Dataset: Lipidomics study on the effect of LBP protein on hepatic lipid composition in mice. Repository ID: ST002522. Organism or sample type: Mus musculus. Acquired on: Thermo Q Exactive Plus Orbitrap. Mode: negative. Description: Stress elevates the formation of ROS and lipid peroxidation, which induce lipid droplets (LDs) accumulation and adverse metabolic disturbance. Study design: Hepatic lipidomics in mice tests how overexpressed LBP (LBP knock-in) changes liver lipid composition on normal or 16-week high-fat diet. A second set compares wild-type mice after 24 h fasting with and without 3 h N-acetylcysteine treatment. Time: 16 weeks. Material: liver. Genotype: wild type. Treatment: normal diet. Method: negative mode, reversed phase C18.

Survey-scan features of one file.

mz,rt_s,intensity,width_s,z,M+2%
390.8895,450,7.9e4,127,-,-
503.8781,450,5.7e4,63,-,-
334.8952,450,5.1e4,28,-,-
604.8066,450,4.1e4,55,-,-
724.8039,450,3.4e4,26,-,-
769.4981,452,1.9e5,7,1,-
719.5306,452,8.5e4,5,1,-
253.1426,452,3.6e4,74,-,-
268.9402,452,3.3e4,99,-,-
892.5270,453,1.7e5,7,1,-
960.5140,453,9.5e4,7,1,-
1017.4876,453,9.4e4,7,-,-
1028.5007,453,5.7e4,5,-,-
520.8313,453,4.5e4,23,-,-
236.1036,453,3.3e4,7,-,-
949.5017,454,2.3e5,7,1,-
694.4265,454,1.1e5,8,-,-
664.4155,454,7.8e4,5,-,-
289.1273,454,4.1e4,27,-,-
294.1771,454,4.0e4,12,-,-
429.8739,454,3.4e4,35,-,-
275.1119,454,3.3e4,36,-,-
966.5434,456,1.0e5,5,1,-
845.5140,456,6.2e4,8,-,-
225.8956,456,3.5e4,27,-,-
1052.5021,457,7.4e4,8,-,-
370.8840,457,5.2e4,27,-,-
217.1059,457,4.7e4,91,-,-
216.0173,457,3.9e4,31,-,-
311.9323,457,3.6e4,99,-,-
207.1008,457,3.3e4,20,-,-
984.5150,458,1.4e5,7,1,-
458.8769,458,6.3e4,87,-,-
507.8726,458,3.9e4,123,-,-
521.9102,458,3.6e4,67,-,-
486.3487,458,3.4e4,9,-,-
249.8059,460,8.7e4,14,-,-
213.0134,460,5.3e4,30,-,-
907.5307,461,2.1e5,7,1,-
468.8320,461,3.4e4,11,-,-
